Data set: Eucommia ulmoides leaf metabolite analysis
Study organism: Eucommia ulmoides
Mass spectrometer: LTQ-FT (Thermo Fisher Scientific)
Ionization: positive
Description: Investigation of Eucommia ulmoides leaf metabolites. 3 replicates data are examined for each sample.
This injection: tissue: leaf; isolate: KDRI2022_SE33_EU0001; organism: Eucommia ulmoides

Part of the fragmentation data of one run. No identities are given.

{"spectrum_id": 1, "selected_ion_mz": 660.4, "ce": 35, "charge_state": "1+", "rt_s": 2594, "peak_mz": [445.4,463.3,607.3,625.0], "abundance": [24.4,97.7,100.0,4.7]}

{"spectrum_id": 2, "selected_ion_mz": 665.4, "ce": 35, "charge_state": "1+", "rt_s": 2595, "peak_mz": [453.3], "abundance": [100.0]}

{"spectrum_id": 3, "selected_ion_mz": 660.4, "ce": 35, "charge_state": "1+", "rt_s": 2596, "peak_mz": [445.3,463.3,607.3,624.9], "abundance": [22.8,92.6,100.0,3.4]}

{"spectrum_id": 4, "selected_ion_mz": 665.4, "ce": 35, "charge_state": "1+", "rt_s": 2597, "peak_mz": [453.2], "abundance": [100.0]}

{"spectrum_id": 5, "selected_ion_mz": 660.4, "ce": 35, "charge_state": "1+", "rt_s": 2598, "peak_mz": [445.4,463.3,607.4,625.2], "abundance": [19.9,94.5,100.0,3.2]}

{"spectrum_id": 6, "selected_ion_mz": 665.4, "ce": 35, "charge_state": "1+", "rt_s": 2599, "peak_mz": [453.2], "abundance": [100.0]}

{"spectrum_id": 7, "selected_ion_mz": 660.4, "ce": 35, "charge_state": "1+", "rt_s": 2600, "peak_mz": [445.3,463.3,607.3,624.9], "abundance": [18.5,100.0,87.3,5.1]}

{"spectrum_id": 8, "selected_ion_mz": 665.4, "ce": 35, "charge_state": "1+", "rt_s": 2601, "peak_mz": [453.3], "abundance": [100.0]}

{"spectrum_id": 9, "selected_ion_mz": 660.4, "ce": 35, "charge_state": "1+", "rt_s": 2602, "peak_mz": [445.3,463.2,589.3,607.3,625.1], "abundance": [24.6,100.0,3.3,88.7,5.2]}

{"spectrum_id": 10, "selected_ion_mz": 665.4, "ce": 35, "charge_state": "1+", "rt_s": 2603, "peak_mz": [453.2], "abundance": [100.0]}

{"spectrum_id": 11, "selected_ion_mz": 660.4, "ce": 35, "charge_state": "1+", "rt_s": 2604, "peak_mz": [445.3,463.3,606.8,607.4,625.2,642.3], "abundance": [24.0,96.4,3.6,100.0,3.6,5.0]}

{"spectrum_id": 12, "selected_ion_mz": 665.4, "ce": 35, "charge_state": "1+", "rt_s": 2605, "peak_mz": [453.2], "abundance": [100.0]}

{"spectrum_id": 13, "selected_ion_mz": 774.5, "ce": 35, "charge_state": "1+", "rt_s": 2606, "peak_mz": [269.2,285.3,461.4,465.3,479.3,481.3,482.2,525.4,533.3,541.5,543.4,547.4,549.4,559.4,623.4,687.2,705.3,756.4], "abundance": [9.4,14.5,46.6,18.1,54.2,49.4,10.4,38.9,28.8,26.0,100.0,11.9,16.6,47.8,10.4,11.0,19.5,16.1]}

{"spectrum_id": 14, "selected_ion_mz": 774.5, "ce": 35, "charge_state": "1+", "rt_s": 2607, "peak_mz": [267.2,285.2,349.2,461.3,465.3,479.4,481.3,525.5,533.3,534.3,541.4,543.4,547.4,549.4,559.3,687.4,705.3,755.5], "abundance": [12.2,19.8,11.0,45.9,12.4,60.9,35.8,40.6,22.9,14.7,38.8,100.0,13.6,21.4,34.8,13.5,18.0,14.2]}

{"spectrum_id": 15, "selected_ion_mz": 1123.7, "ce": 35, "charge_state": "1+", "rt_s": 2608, "peak_mz": [994.6,1037.8,1065.7,1095.6,1105.6], "abundance": [7.0,3.8,100.0,3.9,24.7]}

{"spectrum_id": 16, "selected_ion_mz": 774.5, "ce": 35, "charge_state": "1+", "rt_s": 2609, "peak_mz": [269.2,285.3,349.3,461.4,465.3,479.3,481.3,525.4,533.3,541.4,543.5,547.4,549.4,559.5,623.3,687.4,705.3,721.4], "abundance": [10.8,17.4,9.8,44.9,10.1,46.5,24.3,35.4,14.4,32.8,100.0,10.2,16.1,33.0,10.8,11.5,12.0,9.6]}

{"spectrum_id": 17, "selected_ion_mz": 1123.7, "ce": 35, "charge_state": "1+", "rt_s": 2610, "peak_mz": [994.6,1037.7,1065.6,1095.6,1105.7], "abundance": [7.5,4.2,100.0,3.3,23.5]}

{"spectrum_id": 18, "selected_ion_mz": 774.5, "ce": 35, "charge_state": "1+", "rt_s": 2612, "peak_mz": [269.3,285.3,349.3,461.4,465.3,479.3,481.2,525.4,533.3,541.4,543.4,549.3,558.7,559.4,576.6,623.4,705.4,756.3], "abundance": [9.3,15.4,12.1,40.2,10.1,49.3,19.5,37.6,11.5,34.7,100.0,12.1,15.2,28.1,8.5,11.2,9.0,11.5]}

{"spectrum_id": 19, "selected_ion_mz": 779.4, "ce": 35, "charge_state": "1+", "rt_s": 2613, "peak_mz": [469.2,525.2,551.4,609.4,677.5,681.3,693.3,695.5,760.5,761.4], "abundance": [16.7,3.7,12.2,3.0,3.0,6.6,100.0,8.1,5.7,27.0]}

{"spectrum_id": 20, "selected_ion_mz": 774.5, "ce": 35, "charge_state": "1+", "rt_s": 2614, "peak_mz": [285.2,461.3,479.3,481.2,525.4,533.4,541.3,543.5,547.5,548.6,549.3,558.4,559.4,576.3,623.3,705.3,721.3,756.4], "abundance": [16.1,48.7,56.9,18.2,26.9,10.6,22.8,100.0,17.0,10.8,18.5,19.5,37.2,21.1,12.4,16.3,13.0,11.6]}

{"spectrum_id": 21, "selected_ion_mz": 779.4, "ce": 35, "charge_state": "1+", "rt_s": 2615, "peak_mz": [469.2,525.3,535.3,551.3,609.4,663.4,677.5,681.4,693.4,695.4,760.6,761.4], "abundance": [17.6,8.2,3.5,13.8,7.2,4.7,6.0,7.1,100.0,17.5,6.5,34.3]}

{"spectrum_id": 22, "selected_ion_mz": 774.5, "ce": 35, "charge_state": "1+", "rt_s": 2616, "peak_mz": [285.2,461.3,465.3,479.3,481.3,525.4,533.3,541.4,543.4,547.3,548.5,549.4,558.4,559.5,576.3,577.4,755.4,756.4], "abundance": [25.3,44.5,19.3,66.2,19.3,35.9,31.7,32.6,100.0,35.0,20.9,24.1,34.2,44.1,45.9,17.3,17.1,25.0]}

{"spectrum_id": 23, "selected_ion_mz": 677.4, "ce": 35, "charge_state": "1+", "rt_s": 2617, "peak_mz": [453.2,465.3], "abundance": [99.1,100.0]}

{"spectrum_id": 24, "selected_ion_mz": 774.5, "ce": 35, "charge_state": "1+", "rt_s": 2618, "peak_mz": [285.2,461.4,465.4,467.4,479.3,525.5,533.3,541.5,543.5,548.5,549.4,550.5,551.4,557.3,559.4,576.3,577.4,756.4], "abundance": [27.2,38.1,87.1,51.8,75.7,35.3,57.1,75.0,100.0,46.3,95.8,32.2,34.1,26.5,71.1,31.2,29.3,39.1]}

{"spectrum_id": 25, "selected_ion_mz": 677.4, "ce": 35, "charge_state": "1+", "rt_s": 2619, "peak_mz": [453.3,465.3], "abundance": [99.3,100.0]}

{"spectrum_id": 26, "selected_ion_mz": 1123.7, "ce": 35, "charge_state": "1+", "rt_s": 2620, "peak_mz": [994.6,1037.6,1065.6,1066.6,1095.7,1105.7], "abundance": [7.5,3.9,100.0,3.1,3.9,25.2]}

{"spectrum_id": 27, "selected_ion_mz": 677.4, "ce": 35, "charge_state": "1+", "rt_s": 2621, "peak_mz": [453.2,465.2,515.3], "abundance": [100.0,99.2,3.1]}

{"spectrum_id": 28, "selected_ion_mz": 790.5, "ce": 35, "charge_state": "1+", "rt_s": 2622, "peak_mz": [269.3,275.3,349.3,423.3,465.3,481.2,495.3,529.3,541.4,549.4,551.3,559.3,565.3,566.4,575.5,627.5,771.5,772.5], "abundance": [28.6,29.0,58.2,38.1,98.7,100.0,82.8,55.6,71.5,49.9,86.9,48.0,98.4,32.0,70.6,61.1,52.4,46.9]}

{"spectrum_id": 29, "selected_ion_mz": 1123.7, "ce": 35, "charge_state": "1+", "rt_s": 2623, "peak_mz": [994.6,1037.6,1065.6,1066.7,1095.7,1105.7], "abundance": [8.0,4.2,100.0,3.1,3.5,25.2]}

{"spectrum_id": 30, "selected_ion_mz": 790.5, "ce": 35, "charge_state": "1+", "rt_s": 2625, "peak_mz": [275.3,301.2,349.3,423.3,465.2,481.2,495.2,529.4,541.5,549.4,551.3,559.5,565.3,575.4,577.4,627.5,771.5,772.4], "abundance": [33.9,33.1,44.1,51.7,92.2,65.2,93.8,68.9,67.7,35.1,45.2,72.3,66.0,100.0,34.7,63.0,56.6,43.6]}

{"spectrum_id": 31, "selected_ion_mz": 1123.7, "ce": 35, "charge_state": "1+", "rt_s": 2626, "peak_mz": [994.6,1037.7,1065.6,1095.7,1105.7], "abundance": [7.4,3.6,100.0,3.9,24.3]}

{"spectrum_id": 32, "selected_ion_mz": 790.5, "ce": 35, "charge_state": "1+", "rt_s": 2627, "peak_mz": [269.2,301.4,349.3,423.3,465.2,477.4,481.3,495.4,529.5,541.4,549.3,559.3,565.3,575.3,577.4,627.5,771.4,772.4], "abundance": [22.4,40.0,31.6,32.6,44.6,24.1,34.2,91.8,58.6,46.8,25.2,45.1,84.7,100.0,23.1,43.7,22.5,43.8]}

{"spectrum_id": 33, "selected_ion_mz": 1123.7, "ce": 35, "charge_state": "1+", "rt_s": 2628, "peak_mz": [994.6,1037.6,1065.6,1066.6,1095.7,1105.7], "abundance": [7.3,4.0,100.0,3.1,3.4,25.6]}

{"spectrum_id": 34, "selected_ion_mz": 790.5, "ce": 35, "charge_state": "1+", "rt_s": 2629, "peak_mz": [275.3,301.2,349.4,423.4,465.2,481.2,495.2,529.4,541.4,549.3,559.5,565.4,575.3,627.5,737.4,755.5,771.4,772.4], "abundance": [23.5,51.0,28.5,22.5,48.3,28.1,100.0,73.5,42.7,29.1,34.6,42.3,63.6,30.3,22.6,29.7,26.7,33.5]}

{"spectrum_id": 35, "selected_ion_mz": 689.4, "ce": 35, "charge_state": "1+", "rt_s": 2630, "peak_mz": [465.3], "abundance": [100.0]}

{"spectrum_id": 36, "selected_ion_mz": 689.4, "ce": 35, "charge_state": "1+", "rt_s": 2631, "peak_mz": [465.2], "abundance": [100.0]}

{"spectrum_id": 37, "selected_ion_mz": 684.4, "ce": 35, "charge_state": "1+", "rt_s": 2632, "peak_mz": [271.9,398.5,400.3,419.5,441.3,453.3,466.4,467.5,471.3,472.4,502.1,519.4,566.3,611.7,612.7,624.5,638.7,666.3], "abundance": [12.5,9.6,14.2,10.1,21.3,11.0,18.6,20.8,13.5,10.7,8.5,14.5,14.0,15.4,8.8,15.1,13.0,100.0]}

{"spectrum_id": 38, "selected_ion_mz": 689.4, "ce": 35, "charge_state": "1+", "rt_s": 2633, "peak_mz": [465.3], "abundance": [100.0]}

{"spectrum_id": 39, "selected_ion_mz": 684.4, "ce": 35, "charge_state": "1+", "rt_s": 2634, "peak_mz": [273.2,318.1,340.5,375.4,385.3,408.6,454.3,472.5,522.2,570.4,572.6,592.5,595.6,617.6,638.5,645.4,648.2,666.4], "abundance": [8.4,13.9,30.6,8.0,10.7,11.5,45.9,20.1,13.7,9.5,7.9,9.1,7.8,7.9,8.5,20.7,12.1,100.0]}

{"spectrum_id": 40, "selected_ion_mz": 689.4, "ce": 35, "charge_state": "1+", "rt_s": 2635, "peak_mz": [465.3], "abundance": [100.0]}

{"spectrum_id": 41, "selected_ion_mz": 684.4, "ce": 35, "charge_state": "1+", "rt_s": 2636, "peak_mz": [373.5,406.1,453.3,454.3,471.2,472.4,486.4,530.2,597.5,598.3,610.2,626.3,638.4,640.4,648.5,654.0,666.3,667.3], "abundance": [14.2,8.0,14.0,12.1,12.9,39.6,9.2,8.7,7.6,7.3,8.2,9.1,15.1,7.6,11.1,8.4,100.0,7.8]}

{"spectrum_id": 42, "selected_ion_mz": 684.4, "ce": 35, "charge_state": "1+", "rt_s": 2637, "peak_mz": [355.5,368.3,420.2,472.3,475.4,478.3,484.3,509.3,522.2,556.5,588.4,612.7,616.4,648.6,657.1,661.8,666.4,674.6], "abundance": [12.1,12.3,13.3,37.4,21.4,20.9,32.6,11.7,16.5,22.5,12.2,15.6,13.3,14.5,25.7,20.2,100.0,17.6]}

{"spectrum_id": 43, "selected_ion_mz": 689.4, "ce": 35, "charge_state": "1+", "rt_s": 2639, "peak_mz": [465.3], "abundance": [100.0]}

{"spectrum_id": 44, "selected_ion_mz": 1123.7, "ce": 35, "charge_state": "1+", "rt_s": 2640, "peak_mz": [994.6,1037.6,1065.6,1066.7,1095.6,1105.7], "abundance": [8.0,3.8,100.0,3.0,3.6,24.1]}

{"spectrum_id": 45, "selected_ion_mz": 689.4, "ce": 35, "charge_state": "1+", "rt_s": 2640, "peak_mz": [465.3], "abundance": [100.0]}

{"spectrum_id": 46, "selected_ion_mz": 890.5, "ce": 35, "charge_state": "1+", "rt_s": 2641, "peak_mz": [462.3,531.6,533.4,549.4,551.3,565.5,581.3,583.5,609.4,785.4,792.4,816.9,829.6,840.9,844.3,871.5,872.4,877.0], "abundance": [39.7,39.2,48.3,65.0,48.2,39.9,69.5,36.5,31.3,41.9,33.0,78.4,46.1,38.9,38.3,100.0,72.4,35.4]}

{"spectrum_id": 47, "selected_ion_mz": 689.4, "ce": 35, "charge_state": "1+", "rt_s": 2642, "peak_mz": [465.2], "abundance": [100.0]}

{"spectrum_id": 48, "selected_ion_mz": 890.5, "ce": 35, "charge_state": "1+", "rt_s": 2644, "peak_mz": [367.4,533.4,535.4,549.4,551.3,567.2,581.3,583.2,598.3,760.4,788.1,801.3,804.3,808.3,817.0,844.4,871.7,872.5], "abundance": [35.4,51.7,36.1,49.6,52.7,38.6,100.0,34.7,39.4,68.4,52.4,38.1,51.4,38.0,88.4,54.5,55.8,85.4]}

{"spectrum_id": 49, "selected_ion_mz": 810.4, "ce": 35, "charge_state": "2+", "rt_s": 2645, "peak_mz": [666.1,680.1,681.1,722.4,723.1,727.7,736.6,737.5,788.1,792.7,793.8,994.4,1065.5,1066.5,1164.5,1165.6,1221.6,1222.6], "abundance": [16.3,53.3,5.1,10.7,7.8,4.7,100.0,8.3,21.2,4.5,8.0,3.9,8.3,3.9,16.7,9.3,7.9,4.7]}

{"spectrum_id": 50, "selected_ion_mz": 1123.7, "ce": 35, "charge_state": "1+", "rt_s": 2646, "peak_mz": [994.6,1037.7,1065.6,1095.7,1105.7], "abundance": [7.4,3.9,100.0,3.9,24.8]}

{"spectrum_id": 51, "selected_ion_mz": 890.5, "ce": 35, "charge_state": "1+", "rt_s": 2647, "peak_mz": [549.4,551.3,581.5,582.4,583.5,598.8,760.4,761.2,774.4,783.8,801.8,804.4,816.9,822.0,844.2,854.9,872.1,873.6], "abundance": [50.2,74.4,61.9,37.4,38.5,30.4,52.9,26.2,25.2,24.2,37.4,29.6,73.6,31.8,32.1,39.1,100.0,63.5]}

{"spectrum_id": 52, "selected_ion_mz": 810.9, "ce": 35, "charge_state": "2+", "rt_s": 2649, "peak_mz": [666.0,679.8,680.5,722.6,727.7,736.6,737.5,788.2,792.7,793.6,801.7,994.5,1065.5,1066.6,1164.6,1165.6,1221.6,1222.6], "abundance": [15.6,35.5,23.3,15.6,5.0,100.0,7.5,20.8,4.7,8.1,3.5,4.2,8.1,4.0,18.1,9.5,6.5,4.1]}

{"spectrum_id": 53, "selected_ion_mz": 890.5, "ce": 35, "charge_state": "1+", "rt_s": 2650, "peak_mz": [549.3,550.3,551.4,565.5,581.3,597.2,750.5,761.5,763.3,778.5,791.5,793.7,801.9,803.3,816.8,844.5,871.6,872.5], "abundance": [34.9,31.6,36.1,43.5,64.9,44.5,34.0,35.4,45.1,30.9,34.1,40.4,100.0,39.9,72.1,31.2,65.1,76.0]}

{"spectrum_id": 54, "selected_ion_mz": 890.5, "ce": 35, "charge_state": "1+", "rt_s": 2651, "peak_mz": [533.3,565.3,567.4,581.4,675.4,760.4,761.2,761.8,763.4,801.7,804.5,817.0,822.1,829.8,841.3,844.4,872.5,873.5], "abundance": [82.9,55.2,34.7,100.0,38.5,53.4,66.7,60.2,39.3,39.8,52.5,76.1,59.9,46.7,75.4,55.7,34.7,35.7]}

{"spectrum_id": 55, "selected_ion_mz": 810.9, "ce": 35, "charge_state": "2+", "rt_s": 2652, "peak_mz": [665.8,666.5,680.1,681.0,706.5,722.4,723.0,736.4,737.0,787.8,788.6,793.2,801.7,994.4,1065.5,1164.5,1165.6,1221.6], "abundance": [12.6,14.9,90.1,10.5,8.1,16.3,14.0,100.0,86.7,16.3,15.4,16.9,8.4,8.5,14.3,30.2,18.6,13.1]}

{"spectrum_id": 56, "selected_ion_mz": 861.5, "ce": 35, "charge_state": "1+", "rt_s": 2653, "peak_mz": [533.3,551.3,569.3,699.4,791.5], "abundance": [68.4,6.0,100.0,3.4,3.7]}

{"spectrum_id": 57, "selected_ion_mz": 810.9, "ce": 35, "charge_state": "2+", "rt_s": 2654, "peak_mz": [666.1,679.9,680.5,706.4,722.6,727.7,736.6,737.5,788.1,792.7,793.6,801.8,994.5,1065.5,1164.5,1165.5,1221.6,1222.6], "abundance": [14.6,33.0,23.2,5.2,13.4,4.8,100.0,7.6,18.1,3.9,10.0,4.0,5.0,7.3,19.2,10.3,7.6,4.8]}

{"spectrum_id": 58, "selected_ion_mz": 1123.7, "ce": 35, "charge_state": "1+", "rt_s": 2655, "peak_mz": [994.6,1037.6,1065.6,1095.6,1105.7], "abundance": [7.3,3.9,100.0,3.5,24.1]}

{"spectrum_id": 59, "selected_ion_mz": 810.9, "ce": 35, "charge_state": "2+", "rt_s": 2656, "peak_mz": [666.1,680.1,681.0,706.4,722.4,723.1,727.7,736.7,788.1,793.2,801.6,994.5,1065.5,1066.5,1164.5,1165.6,1221.6,1222.6], "abundance": [13.8,49.1,4.3,5.6,8.0,7.7,4.6,100.0,15.4,9.4,4.2,4.1,7.3,3.8,15.5,10.8,7.0,4.7]}

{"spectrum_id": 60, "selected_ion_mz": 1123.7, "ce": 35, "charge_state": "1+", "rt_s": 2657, "peak_mz": [994.6,1037.7,1065.6,1095.7,1105.7], "abundance": [7.4,4.1,100.0,3.6,24.2]}

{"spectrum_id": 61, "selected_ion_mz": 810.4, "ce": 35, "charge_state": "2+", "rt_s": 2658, "peak_mz": [665.9,666.6,679.8,680.5,706.4,722.4,723.0,727.7,736.4,737.0,788.1,792.8,793.6,1065.5,1164.5,1165.6,1221.5,1222.6], "abundance": [14.2,9.6,51.6,29.0,9.0,13.7,11.0,6.7,100.0,66.1,30.3,7.1,11.8,10.7,27.0,16.6,11.8,6.5]}

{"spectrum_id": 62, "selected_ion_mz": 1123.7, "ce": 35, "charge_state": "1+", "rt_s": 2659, "peak_mz": [863.4,994.6,1037.7,1065.6,1066.6,1095.6,1105.7], "abundance": [3.0,7.5,3.9,100.0,3.2,3.8,26.0]}

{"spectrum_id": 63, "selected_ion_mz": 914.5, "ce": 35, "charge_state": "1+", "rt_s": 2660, "peak_mz": [428.3,510.2,605.3,653.5,681.4,741.4,742.6,751.7,752.7,785.3,792.2,794.6,827.6,828.3,845.4,854.7,895.5,896.6], "abundance": [7.7,5.9,16.6,8.4,28.8,6.0,8.9,7.6,7.0,12.7,9.8,7.2,12.0,6.8,5.7,15.0,64.0,100.0]}

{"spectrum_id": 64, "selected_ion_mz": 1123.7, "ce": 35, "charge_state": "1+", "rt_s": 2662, "peak_mz": [994.6,1037.6,1065.6,1066.6,1095.7,1105.7], "abundance": [7.5,4.0,100.0,3.2,3.8,24.2]}

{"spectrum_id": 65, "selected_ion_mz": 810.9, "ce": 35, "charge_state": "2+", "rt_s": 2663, "peak_mz": [666.1,680.0,680.9,706.5,722.4,723.2,736.4,737.0,787.8,788.6,793.2,801.7,1065.5,1066.5,1164.5,1165.5,1221.6,1222.6], "abundance": [22.3,79.5,10.1,7.4,13.8,11.1,100.0,73.5,14.0,15.1,12.3,7.0,12.8,5.9,24.5,16.1,11.6,7.2]}

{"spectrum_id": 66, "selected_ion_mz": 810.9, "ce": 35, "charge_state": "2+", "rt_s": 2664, "peak_mz": [665.9,666.5,680.1,681.0,706.5,722.4,723.1,727.8,736.4,737.0,787.9,788.5,793.2,1065.5,1164.5,1165.6,1221.6,1222.6], "abundance": [12.1,10.7,84.2,8.4,9.3,11.9,12.7,7.8,100.0,70.4,15.6,13.4,14.4,11.3,27.9,16.1,11.0,7.2]}

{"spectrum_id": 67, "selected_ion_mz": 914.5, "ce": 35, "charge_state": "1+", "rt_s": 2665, "peak_mz": [519.5,552.5,605.3,635.6,682.3,684.9,739.3,750.5,752.8,758.7,827.7,846.5,870.5,871.5,880.4,882.4,896.4,897.3], "abundance": [6.2,7.8,10.2,5.9,22.8,5.7,6.1,6.1,8.4,6.8,8.6,5.9,7.5,8.2,10.3,11.0,100.0,9.5]}

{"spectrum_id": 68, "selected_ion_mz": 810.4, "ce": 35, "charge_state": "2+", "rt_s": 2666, "peak_mz": [666.1,680.1,681.0,706.4,722.4,723.1,727.7,736.4,737.0,788.2,793.1,994.5,1065.5,1066.5,1164.6,1165.6,1221.6,1222.6], "abundance": [24.8,86.2,6.6,8.8,10.7,11.9,8.0,100.0,72.8,29.9,14.2,6.6,11.7,7.2,29.4,15.9,11.2,7.8]}

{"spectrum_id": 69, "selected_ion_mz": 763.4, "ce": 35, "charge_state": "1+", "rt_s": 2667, "peak_mz": [439.3,453.2,469.3,535.3,536.4,551.3,601.4,651.4,665.4,745.5], "abundance": [3.4,99.7,3.9,3.6,4.0,100.0,3.9,5.5,13.2,5.6]}

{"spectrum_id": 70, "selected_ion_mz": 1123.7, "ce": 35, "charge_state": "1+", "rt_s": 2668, "peak_mz": [994.6,1037.6,1065.6,1095.7,1105.7], "abundance": [7.6,4.1,100.0,3.5,24.5]}

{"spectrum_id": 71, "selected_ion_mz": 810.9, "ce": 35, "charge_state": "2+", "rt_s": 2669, "peak_mz": [666.1,680.1,681.0,706.5,722.6,728.1,736.6,737.5,788.1,793.3,994.4,1065.5,1066.5,1164.5,1165.5,1221.6,1222.6], "abundance": [11.8,48.5,4.2,4.3,12.6,4.5,100.0,6.9,18.1,5.2,3.8,6.9,3.6,16.2,9.4,6.3,4.8]}

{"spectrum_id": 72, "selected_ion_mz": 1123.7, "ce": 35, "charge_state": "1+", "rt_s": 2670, "peak_mz": [994.6,1037.6,1065.6,1095.6,1105.6], "abundance": [7.4,3.8,100.0,3.3,24.5]}

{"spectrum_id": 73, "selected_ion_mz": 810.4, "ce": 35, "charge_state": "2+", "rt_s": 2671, "peak_mz": [665.8,666.5,680.1,681.0,706.5,722.7,728.0,736.4,737.0,788.1,793.5,994.5,1065.5,1066.5,1164.5,1165.6,1221.6,1222.5], "abundance": [14.8,10.3,85.4,7.0,6.3,22.4,9.2,100.0,72.1,25.2,11.9,7.0,11.5,6.7,25.6,15.0,13.3,7.6]}

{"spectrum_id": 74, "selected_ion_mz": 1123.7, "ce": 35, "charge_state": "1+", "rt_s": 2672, "peak_mz": [994.6,1037.6,1065.7,1066.6,1095.6,1105.7], "abundance": [7.8,4.6,100.0,3.2,4.0,25.8]}
